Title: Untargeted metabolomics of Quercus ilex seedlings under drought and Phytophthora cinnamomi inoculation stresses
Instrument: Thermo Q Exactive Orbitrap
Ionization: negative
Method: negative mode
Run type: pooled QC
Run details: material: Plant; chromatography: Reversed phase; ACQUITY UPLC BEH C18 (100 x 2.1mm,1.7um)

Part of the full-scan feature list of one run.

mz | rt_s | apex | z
429.1379 | 348 | 4.9e5 | -
523.2391 | 349 | 1.8e6 | 1
601.2289 | 349 | 1.6e6 | 1
671.2550 | 349 | 1.5e6 | 1
567.2082 | 349 | 1.3e6 | -
597.2183 | 349 | 6.6e5 | -
625.2134 | 350 | 4.8e6 | 1
461.1064 | 350 | 1.9e6 | 1
693.2005 | 350 | 1.9e6 | -
499.1794 | 350 | 1.7e6 | -
136.9912 | 350 | 1.4e6 | -
489.1617 | 350 | 1.3e6 | -
447.1869 | 350 | 1.2e6 | -
677.1847 | 350 | 1.2e6 | -
460.1516 | 350 | 1.1e6 | -
397.1499 | 350 | 1.1e6 | -
511.2403 | 350 | 9.7e5 | -
439.0667 | 350 | 7.4e5 | -
381.1317 | 350 | 6.7e5 | -
347.1132 | 350 | 6.0e5 | -
287.0560 | 350 | 5.0e5 | -
511.1429 | 350 | 5.0e5 | -
511.1237 | 350 | 4.9e5 | -
413.1427 | 351 | 3.8e6 | 1
443.1321 | 351 | 3.2e6 | 1
569.2232 | 351 | 2.6e6 | 1
523.1638 | 351 | 2.4e6 | 1
631.2396 | 351 | 1.0e6 | 1
661.1954 | 351 | 9.6e5 | -
637.2114 | 351 | 9.5e5 | -
481.1303 | 351 | 9.4e5 | -
515.1742 | 351 | 8.2e5 | -
465.1155 | 351 | 6.6e5 | -
519.1869 | 351 | 5.5e5 | -
565.1430 | 351 | 5.1e5 | -
541.1344 | 351 | 4.6e5 | -
131.0712 | 351 | 2.5e6 | -
173.0817 | 351 | 2.0e6 | -
561.1949 | 351 | 1.7e6 | 1
463.2179 | 351 | 1.6e6 | 1
527.2341 | 351 | 1.3e6 | 1
595.2008 | 351 | 1.2e6 | 1
461.2390 | 351 | 1.1e6 | 1
499.1961 | 351 | 9.2e5 | -
359.1345 | 351 | 7.4e5 | -
639.2050 | 351 | 6.3e5 | 1
481.2072 | 351 | 6.2e5 | -
669.1942 | 351 | 5.8e5 | -
527.2129 | 351 | 5.8e5 | -
617.2236 | 351 | 5.8e5 | -
847.2815 | 351 | 4.4e5 | -
577.1896 | 352 | 4.5e6 | 1
607.1790 | 352 | 4.1e6 | 1
611.2551 | 352 | 3.0e6 | 1
112.9816 | 352 | 2.3e6 | -
555.2076 | 352 | 2.2e6 | -
539.2339 | 352 | 1.7e6 | -
641.1535 | 352 | 1.6e6 | -
572.1981 | 352 | 1.4e6 | -
607.2207 | 352 | 9.5e5 | -
461.2024 | 352 | 9.0e5 | -
555.1700 | 352 | 8.8e5 | -
497.1662 | 352 | 8.3e5 | -
621.1829 | 352 | 4.7e5 | -
461.1640 | 353 | 4.8e6 | 1
743.1072 | 353 | 1.5e6 | 1
627.1383 | 353 | 1.0e6 | -
695.5068 | 353 | 9.7e5 | -
574.2248 | 353 | 8.2e5 | -
635.2528 | 353 | 6.9e5 | -
645.1770 | 353 | 6.6e5 | 1
674.2557 | 353 | 5.7e5 | -
373.1286 | 353 | 5.5e5 | -
587.2339 | 353 | 5.3e5 | -
613.2126 | 353 | 5.3e5 | -
547.0701 | 354 | 2.3e6 | -
697.0801 | 354 | 1.4e6 | -
473.1652 | 354 | 1.4e6 | 1
635.0803 | 354 | 1.2e6 | -
621.0854 | 354 | 1.1e6 | -
501.0648 | 354 | 1.0e6 | -
547.2385 | 354 | 9.3e5 | 1
597.0881 | 354 | 8.7e5 | -
392.1641 | 354 | 7.9e5 | -
431.0614 | 354 | 7.3e5 | -
531.0538 | 354 | 6.8e5 | -
633.2551 | 354 | 5.3e5 | -
593.2080 | 355 | 3.8e6 | 1
372.2499 | 355 | 2.6e6 | 1
567.2080 | 355 | 1.7e6 | -
435.2236 | 355 | 1.7e6 | -
440.2374 | 355 | 1.3e6 | -
207.0661 | 355 | 1.3e6 | -
563.1950 | 355 | 9.1e5 | -
518.1932 | 355 | 8.7e5 | -
569.1615 | 355 | 8.2e5 | -
503.2110 | 355 | 7.6e5 | 1
585.1775 | 355 | 7.0e5 | -
165.0554 | 355 | 6.1e5 | -
403.1142 | 355 | 5.9e5 | -
635.1953 | 355 | 5.1e5 | -
147.0449 | 355 | 4.9e5 | -
361.1501 | 355 | 1.9e6 | 1
589.2291 | 355 | 1.7e6 | 1
525.1602 | 355 | 8.3e5 | -
553.2286 | 355 | 6.8e5 | -
112.4189 | 355 | 6.0e5 | -
649.2496 | 355 | 5.9e5 | -
521.1845 | 356 | 3.9e6 | -
603.2443 | 356 | 3.9e6 | 1
597.2760 | 356 | 3.1e6 | 1
467.1767 | 356 | 2.5e6 | 1
625.2132 | 356 | 1.4e6 | -
505.1694 | 356 | 9.6e5 | -
579.2647 | 356 | 8.1e5 | -
471.1659 | 356 | 7.1e5 | -
113.5562 | 356 | 6.5e5 | -
551.2704 | 356 | 4.9e5 | -
347.1708 | 356 | 4.6e5 | -
445.1688 | 357 | 3.6e6 | 1
583.1663 | 357 | 2.7e6 | 1
533.1271 | 357 | 2.7e6 | 1
419.1344 | 357 | 2.1e6 | 1
537.1608 | 357 | 9.6e5 | -
477.1397 | 357 | 8.7e5 | -
499.2016 | 357 | 7.5e5 | -
651.1539 | 357 | 7.5e5 | -
393.1555 | 357 | 6.4e5 | -
429.1528 | 357 | 5.6e5 | -
743.2337 | 357 | 5.6e5 | 1
455.1341 | 357 | 4.8e5 | -
605.1483 | 357 | 4.6e5 | -
511.2394 | 358 | 4.2e6 | 1
78.9589 | 358 | 2.4e6 | -
473.1297 | 358 | 2.1e6 | 1
173.0817 | 358 | 1.3e6 | -
131.0711 | 358 | 1.2e6 | -
579.2272 | 358 | 1.1e6 | 1
423.2962 | 358 | 7.9e5 | -
497.2238 | 358 | 6.9e5 | -
525.2185 | 358 | 6.7e5 | 1
471.1866 | 359 | 2.9e6 | 1
539.1741 | 359 | 1.4e6 | -
417.1400 | 359 | 8.8e5 | -
331.1394 | 359 | 6.4e5 | -
549.1009 | 360 | 4.7e6 | 1
591.1504 | 360 | 4.0e6 | 1
130.9440 | 360 | 3.9e6 | -
319.1394 | 360 | 3.8e6 | 1
517.1899 | 360 | 3.3e6 | 1
537.2183 | 360 | 1.2e6 | 1
465.1186 | 360 | 9.8e5 | -
579.1117 | 360 | 7.6e5 | -
433.1500 | 360 | 6.9e5 | -
503.0960 | 360 | 6.1e5 | -
569.1613 | 360 | 6.1e5 | -
523.2389 | 360 | 4.4e6 | 1
431.1919 | 360 | 4.1e6 | 1
499.1797 | 360 | 3.5e6 | 1
519.1710 | 360 | 3.3e6 | 1
551.2130 | 360 | 1.1e6 | -
587.1586 | 360 | 1.0e6 | -
423.1787 | 360 | 9.7e5 | -
587.2341 | 360 | 7.2e5 | -
597.2188 | 360 | 6.1e5 | -
355.1030 | 360 | 5.7e5 | -
591.2274 | 360 | 5.5e5 | 1
595.2024 | 360 | 5.2e5 | -
389.1815 | 360 | 4.7e5 | -
447.0929 | 361 | 4.5e6 | 1
447.1870 | 361 | 3.4e6 | 1
503.1403 | 361 | 2.9e6 | 1
547.2388 | 361 | 2.3e6 | -
485.1792 | 361 | 1.6e6 | -
515.1754 | 361 | 9.1e5 | -
511.1446 | 361 | 7.4e5 | -
461.1065 | 361 | 6.2e5 | -
491.2131 | 361 | 5.4e5 | -
445.2073 | 361 | 4.7e5 | -
696.3638 | 362 | 4.0e6 | 1
523.2180 | 362 | 3.8e6 | 1
226.9783 | 362 | 3.6e6 | -
662.3896 | 362 | 2.5e6 | 1
627.4081 | 362 | 1.9e6 | 1
682.3481 | 362 | 1.7e6 | 1
635.2531 | 362 | 1.7e6 | 1
727.0911 | 362 | 1.4e6 | 1
651.0962 | 362 | 1.3e6 | -
361.1500 | 362 | 1.2e6 | 1
393.1764 | 362 | 1.0e6 | -
637.2111 | 362 | 9.6e5 | -
665.2422 | 362 | 8.7e5 | 1
676.3952 | 362 | 8.2e5 | -
443.1534 | 362 | 6.4e5 | -
505.1926 | 362 | 5.3e5 | -
214.1447 | 363 | 1.8e6 | -
665.0906 | 363 | 1.4e6 | -
541.1745 | 363 | 1.1e6 | -
461.1643 | 363 | 7.1e5 | -
601.2296 | 363 | 6.8e5 | -
671.1978 | 363 | 5.8e5 | -
627.0988 | 363 | 5.7e5 | -
429.1761 | 364 | 4.6e6 | 1
537.2547 | 364 | 3.8e6 | 1
643.1299 | 364 | 1.6e6 | 1
413.1813 | 364 | 1.2e6 | -
635.1953 | 364 | 1.2e6 | -
481.1690 | 364 | 1.1e6 | -
531.1846 | 364 | 6.5e5 | -
597.1799 | 364 | 6.1e5 | -
387.1190 | 364 | 4.9e5 | -
521.2024 | 365 | 2.1e6 | 1
603.2444 | 365 | 1.8e6 | -
533.1060 | 365 | 1.8e6 | -
605.1659 | 365 | 1.4e6 | 1
441.1974 | 365 | 1.4e6 | -
813.2969 | 365 | 1.2e6 | 1
649.2497 | 365 | 1.1e6 | 1
449.1089 | 365 | 1.1e6 | -
567.0805 | 365 | 1.0e6 | -
615.2265 | 365 | 1.0e6 | -
551.2700 | 365 | 8.3e5 | 1
495.2081 | 365 | 7.1e5 | -
525.1604 | 365 | 6.5e5 | -
445.1688 | 365 | 3.5e6 | -
112.9816 | 365 | 2.5e6 | -
465.1187 | 365 | 1.7e6 | -
157.0868 | 365 | 1.6e6 | -
471.1059 | 365 | 9.4e5 | -
429.1526 | 365 | 9.1e5 | -
423.2964 | 365 | 8.7e5 | -
579.1111 | 365 | 5.5e5 | -
367.1523 | 365 | 4.9e5 | -
343.1394 | 366 | 3.8e6 | 1
425.1006 | 366 | 3.3e6 | 1
473.1661 | 366 | 2.7e6 | 1
457.1113 | 366 | 2.6e6 | -
487.1008 | 366 | 2.2e6 | 1
403.1144 | 366 | 2.1e6 | 1
569.2234 | 366 | 2.1e6 | 1
227.0705 | 366 | 1.8e6 | -
617.2234 | 366 | 1.7e6 | 1
403.1607 | 366 | 1.4e6 | 1
225.0768 | 366 | 8.6e5 | -
249.0799 | 366 | 7.6e5 | -
475.2181 | 366 | 5.9e5 | -
553.2496 | 366 | 4.6e5 | -
487.2157 | 367 | 3.0e6 | -
469.1927 | 367 | 2.3e6 | -
537.1973 | 367 | 1.9e6 | 1
461.1451 | 367 | 1.6e6 | -
421.2804 | 367 | 1.5e6 | 1
379.1971 | 367 | 1.2e6 | -
563.2335 | 367 | 9.5e5 | -
535.1560 | 367 | 8.4e5 | -
289.1113 | 367 | 5.7e5 | -
102.9566 | 367 | 5.6e5 | -
317.1138 | 367 | 4.5e5 | -
547.2004 | 368 | 2.2e6 | 1
501.1431 | 368 | 2.0e6 | 1
432.1863 | 368 | 1.8e6 | 1
461.2027 | 368 | 1.5e6 | -
433.1136 | 368 | 1.0e6 | -
461.2388 | 368 | 9.7e5 | 1
254.9263 | 368 | 8.6e5 | -
514.1136 | 368 | 8.2e5 | -
473.2019 | 368 | 7.6e5 | -
131.9442 | 368 | 7.5e5 | -
507.1869 | 368 | 7.5e5 | -
521.1652 | 368 | 6.9e5 | -
397.1498 | 368 | 6.5e5 | -
575.2336 | 368 | 6.5e5 | -
261.1339 | 368 | 4.8e5 | -
507.2073 | 369 | 4.9e6 | 1
503.1767 | 369 | 4.5e6 | 1
603.1846 | 369 | 2.9e6 | 1
541.1845 | 369 | 1.5e6 | 1
517.1551 | 369 | 7.2e5 | -
529.1893 | 369 | 6.6e5 | -
417.1399 | 369 | 6.5e5 | -
511.1636 | 369 | 6.4e5 | -
461.1084 | 369 | 6.2e5 | -
577.2490 | 369 | 4.7e5 | -
497.1662 | 369 | 4.5e6 | 1
533.1869 | 369 | 2.4e6 | -
515.0801 | 369 | 2.3e6 | 1
485.1274 | 369 | 2.1e6 | 1
601.2126 | 369 | 1.9e6 | 1
545.0698 | 369 | 1.3e6 | -
585.2172 | 369 | 1.3e6 | -
449.1664 | 369 | 9.7e5 | -
808.5914 | 369 | 7.6e5 | -
499.1817 | 369 | 7.2e5 | -
571.1639 | 369 | 6.6e5 | -
495.1297 | 369 | 6.2e5 | -
371.1342 | 369 | 5.9e5 | -
613.1194 | 370 | 4.2e6 | 1
653.2059 | 370 | 4.0e6 | 1
607.2002 | 370 | 2.9e6 | 1
191.0349 | 370 | 2.3e6 | -
561.0858 | 370 | 1.7e6 | -
857.3016 | 370 | 1.4e6 | 1
561.2164 | 370 | 1.1e6 | 1
575.1906 | 370 | 8.7e5 | -
629.2448 | 370 | 8.5e5 | -
637.1893 | 370 | 8.2e5 | -
405.1773 | 370 | 7.0e5 | -
193.0504 | 370 | 4.9e5 | -
557.2207 | 370 | 4.7e5 | -
241.1080 | 370 | 4.7e5 | -
503.1404 | 371 | 3.9e6 | 1
615.2266 | 371 | 2.7e6 | 1
145.0868 | 371 | 1.6e6 | -
387.0905 | 371 | 1.2e6 | -
625.1194 | 371 | 1.1e6 | -
533.2230 | 371 | 9.7e5 | 1
529.2279 | 371 | 8.5e5 | -
501.2337 | 371 | 6.8e5 | -
615.2640 | 371 | 6.5e5 | -
175.0246 | 371 | 6.5e5 | -
771.1772 | 371 | 6.4e5 | -
211.0974 | 371 | 6.4e5 | -
489.2680 | 371 | 4.7e5 | -
551.1763 | 371 | 4.4e5 | -
597.1819 | 372 | 3.4e6 | 1
347.1706 | 372 | 3.3e6 | 1
665.1695 | 372 | 1.9e6 | 1
605.2419 | 372 | 1.7e6 | 1
697.1014 | 372 | 9.9e5 | 1
635.2316 | 372 | 8.7e5 | -
463.1808 | 372 | 8.6e5 | -
461.1641 | 372 | 8.1e5 | -
393.1764 | 372 | 6.9e5 | -
633.1807 | 372 | 6.9e5 | -
743.2336 | 372 | 6.0e5 | 1
459.1483 | 372 | 5.5e5 | -
575.1380 | 372 | 5.4e5 | -
519.1866 | 373 | 2.7e6 | 1
365.1811 | 373 | 1.3e6 | 1
206.9433 | 373 | 1.2e6 | -
573.1219 | 373 | 1.1e6 | -
565.2494 | 373 | 7.6e5 | -
515.1755 | 373 | 6.1e5 | -
587.2508 | 373 | 5.3e5 | -
591.0964 | 374 | 4.0e6 | 1
545.0906 | 374 | 2.5e6 | 1
501.1958 | 374 | 2.4e6 | 1
204.9462 | 374 | 2.0e6 | -
459.1296 | 374 | 1.4e6 | 1
287.1498 | 374 | 1.2e6 | -
621.1068 | 374 | 1.2e6 | -
575.0799 | 374 | 9.0e5 | -
431.1556 | 374 | 8.9e5 | -
775.2811 | 374 | 8.2e5 | 1
509.1658 | 374 | 7.7e5 | -
645.2763 | 374 | 7.4e5 | -
623.1935 | 374 | 6.4e5 | -
433.1690 | 374 | 6.2e5 | -
609.0546 | 374 | 5.1e5 | -
613.0792 | 374 | 4.9e5 | -
249.0799 | 374 | 3.2e6 | -
429.1762 | 374 | 3.2e6 | 1
417.0824 | 374 | 3.0e6 | -
461.2027 | 374 | 2.2e6 | 1
449.2026 | 374 | 2.0e6 | -
491.0830 | 374 | 1.2e6 | -
512.2030 | 374 | 8.5e5 | -
439.2909 | 374 | 8.4e5 | 1
575.1015 | 374 | 8.3e5 | -
575.2702 | 374 | 7.6e5 | -
499.1432 | 374 | 7.5e5 | -
343.1393 | 374 | 6.9e5 | -
229.1079 | 374 | 5.6e5 | -
541.2496 | 374 | 4.6e5 | -
112.8190 | 374 | 4.6e5 | -
130.9440 | 375 | 4.8e6 | -
555.2237 | 375 | 2.1e6 | 1
563.2341 | 375 | 1.6e6 | 1
517.2282 | 375 | 1.3e6 | -
611.2337 | 375 | 8.3e5 | -
601.2295 | 375 | 6.1e5 | -
417.1764 | 375 | 5.9e5 | -
787.1723 | 376 | 4.3e6 | 1
557.2389 | 376 | 4.1e6 | 1
617.2447 | 376 | 3.9e6 | 1
441.1975 | 376 | 3.3e6 | 1
509.1848 | 376 | 1.4e6 | -
487.1609 | 376 | 9.4e5 | -
685.2326 | 376 | 8.7e5 | -
505.1716 | 376 | 7.4e5 | -
263.1286 | 376 | 7.1e5 | -
669.2168 | 376 | 5.1e5 | -
493.1703 | 376 | 4.8e5 | -
491.2837 | 376 | 4.7e5 | -
485.2012 | 377 | 3.9e6 | 1
467.1684 | 377 | 1.5e6 | -
361.1501 | 377 | 1.2e6 | -
419.1344 | 377 | 1.2e6 | -
745.2706 | 377 | 9.8e5 | 1
585.2170 | 377 | 9.0e5 | -
